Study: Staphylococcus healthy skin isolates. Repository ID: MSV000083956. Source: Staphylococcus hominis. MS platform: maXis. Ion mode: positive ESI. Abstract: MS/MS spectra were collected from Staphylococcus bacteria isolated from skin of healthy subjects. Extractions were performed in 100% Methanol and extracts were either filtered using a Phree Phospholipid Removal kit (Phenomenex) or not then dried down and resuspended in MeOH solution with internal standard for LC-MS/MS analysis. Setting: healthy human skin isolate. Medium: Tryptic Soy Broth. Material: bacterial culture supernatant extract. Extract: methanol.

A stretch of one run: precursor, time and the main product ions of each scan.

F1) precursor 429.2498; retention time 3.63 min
116.072 (10), 215.142 (13), 229.154 (100), 230.157 (11), 271.115 (9), 298.177 (25), 299.109 (30), 312.181 (9), 316.167 (21), 429.249 (55)

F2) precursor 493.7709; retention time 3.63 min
116.070 (100), 155.081 (27), 183.151 (41), 229.153 (92), 245.135 (45), 251.143 (39), 263.132 (49), 351.200 (41), 360.197 (31), 365.220 (27)

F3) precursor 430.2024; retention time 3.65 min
158.088 (19), 169.133 (20), 174.054 (24), 180.097 (25), 196.094 (18), 213.098 (23), 229.154 (100), 230.158 (45), 298.177 (24), 299.106 (69)

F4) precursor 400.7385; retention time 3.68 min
110.068 (17), 116.073 (100), 117.075 (16), 118.090 (17), 129.102 (11), 175.109 (28), 183.149 (14), 229.151 (44), 362.154 (12), 362.186 (25)

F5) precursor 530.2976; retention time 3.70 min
120.082 (12), 195.115 (8), 215.140 (23), 216.140 (11), 229.156 (100), 230.157 (16), 244.128 (21), 284.143 (9), 325.186 (17), 530.298 (62)

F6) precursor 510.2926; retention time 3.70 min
86.099 (38), 116.069 (61), 171.150 (36), 213.160 (50), 229.152 (90), 245.114 (51), 282.145 (100), 395.227 (96), 396.234 (36), 510.292 (36)

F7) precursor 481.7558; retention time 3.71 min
116.073 (42), 120.082 (56), 171.108 (32), 181.094 (31), 215.140 (39), 217.133 (31), 223.106 (47), 227.102 (48), 229.153 (100), 245.128 (34)

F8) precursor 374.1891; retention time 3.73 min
116.072 (100), 118.088 (8), 136.078 (17), 231.115 (10), 233.123 (30), 234.129 (9), 259.113 (12), 261.121 (8), 279.133 (7), 372.181 (7)

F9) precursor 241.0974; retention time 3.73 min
150.065 (8), 185.073 (9), 186.116 (7), 194.100 (6), 197.128 (7), 211.083 (23), 212.089 (10), 223.087 (9), 224.039 (6), 241.101 (100)

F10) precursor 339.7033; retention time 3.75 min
116.071 (100), 117.072 (12), 195.093 (12), 196.104 (10), 212.120 (51), 223.081 (10), 280.187 (8), 325.142 (8), 325.204 (40), 326.203 (16)

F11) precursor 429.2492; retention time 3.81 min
116.073 (19), 171.092 (37), 227.134 (22), 227.164 (40), 229.147 (16), 255.151 (22), 284.169 (18), 298.178 (100), 316.146 (19), 427.205 (16)

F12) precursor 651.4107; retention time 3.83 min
173.129 (11), 215.140 (100), 216.142 (11), 229.157 (13), 230.112 (26), 244.130 (38), 245.129 (21), 324.193 (28), 344.186 (13), 651.405 (23)

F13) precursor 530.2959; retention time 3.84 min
116.067 (24), 120.082 (15), 127.087 (16), 229.153 (100), 245.124 (13), 256.123 (18), 283.109 (12), 284.134 (18), 300.134 (12), 530.300 (42)

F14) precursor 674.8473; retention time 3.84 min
183.150 (65), 229.153 (100), 230.116 (52), 245.137 (72), 344.184 (87), 349.187 (62), 351.199 (94), 353.193 (49), 473.280 (60), 672.412 (49)

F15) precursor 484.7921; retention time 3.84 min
86.100 (54), 116.073 (73), 132.077 (38), 132.103 (89), 171.113 (43), 210.101 (38), 215.138 (69), 217.131 (38), 229.154 (100), 233.139 (44)

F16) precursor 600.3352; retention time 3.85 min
229.155 (100), 244.097 (74), 245.146 (32), 263.145 (37), 326.208 (30), 343.167 (49), 344.182 (39), 360.193 (87), 361.202 (29), 600.341 (31)

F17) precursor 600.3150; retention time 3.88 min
116.070 (30), 229.158 (87), 230.113 (100), 247.120 (73), 275.114 (64), 360.189 (74), 372.167 (81), 485.251 (84), 486.258 (34), 600.308 (58)

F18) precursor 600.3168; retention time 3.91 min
211.141 (95), 229.153 (82), 230.111 (57), 245.135 (70), 247.120 (92), 248.124 (55), 251.149 (47), 263.141 (51), 275.110 (86), 360.200 (100)

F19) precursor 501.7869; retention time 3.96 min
116.069 (29), 154.080 (29), 183.145 (33), 215.144 (29), 229.152 (100), 230.115 (34), 230.154 (37), 284.143 (35), 286.172 (49), 326.209 (34)

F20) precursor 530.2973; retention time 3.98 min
183.156 (31), 217.138 (18), 229.154 (100), 244.129 (16), 283.080 (15), 283.111 (19), 326.199 (20), 376.219 (31), 380.169 (24), 530.295 (43)

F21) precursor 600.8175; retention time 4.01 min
116.072 (31), 155.081 (31), 183.152 (22), 229.157 (100), 230.117 (28), 244.128 (27), 245.126 (23), 383.230 (32), 384.233 (27), 399.203 (39)

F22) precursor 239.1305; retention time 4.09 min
105.035 (34), 117.092 (25), 122.092 (12), 163.075 (100), 164.076 (35), 194.118 (11), 221.104 (7), 223.115 (10)

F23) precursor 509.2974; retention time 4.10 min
116.073 (28), 229.160 (29), 230.156 (11), 245.105 (16), 253.125 (11), 281.149 (100), 366.227 (12), 372.219 (10), 394.230 (57), 395.229 (18)

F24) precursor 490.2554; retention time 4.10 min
116.073 (8), 229.154 (100), 230.158 (18), 231.161 (6), 359.166 (14), 360.166 (6), 361.147 (5), 472.252 (5), 488.255 (6), 490.256 (6)

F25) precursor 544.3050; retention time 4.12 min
116.072 (100), 117.076 (25), 120.057 (15), 218.099 (13), 229.156 (61), 233.137 (22), 244.131 (15), 255.122 (13), 262.138 (13), 337.164 (13)

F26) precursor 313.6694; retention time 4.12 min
116.072 (100), 160.051 (6), 178.061 (11), 183.150 (6), 206.058 (16), 273.134 (97), 274.137 (18), 301.130 (54), 302.128 (12), 303.137 (7)

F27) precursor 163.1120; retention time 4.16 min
91.048 (11), 105.032 (11), 107.050 (22), 122.098 (12), 135.087 (10), 163.109 (100)

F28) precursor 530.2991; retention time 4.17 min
127.086 (17), 148.820 (18), 203.105 (19), 211.142 (24), 229.130 (44), 229.158 (100), 230.153 (16), 231.184 (17), 371.202 (34), 428.187 (17)

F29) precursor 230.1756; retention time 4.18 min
86.084 (10), 86.099 (29), 132.102 (100), 133.100 (8), 160.014 (8), 181.074 (8), 184.173 (67), 185.170 (12), 212.169 (17), 230.172 (83)

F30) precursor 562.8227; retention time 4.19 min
118.089 (52), 171.154 (75), 199.144 (73), 229.128 (55), 229.149 (61), 245.126 (43), 247.111 (41), 344.185 (100), 345.178 (41), 455.266 (57)
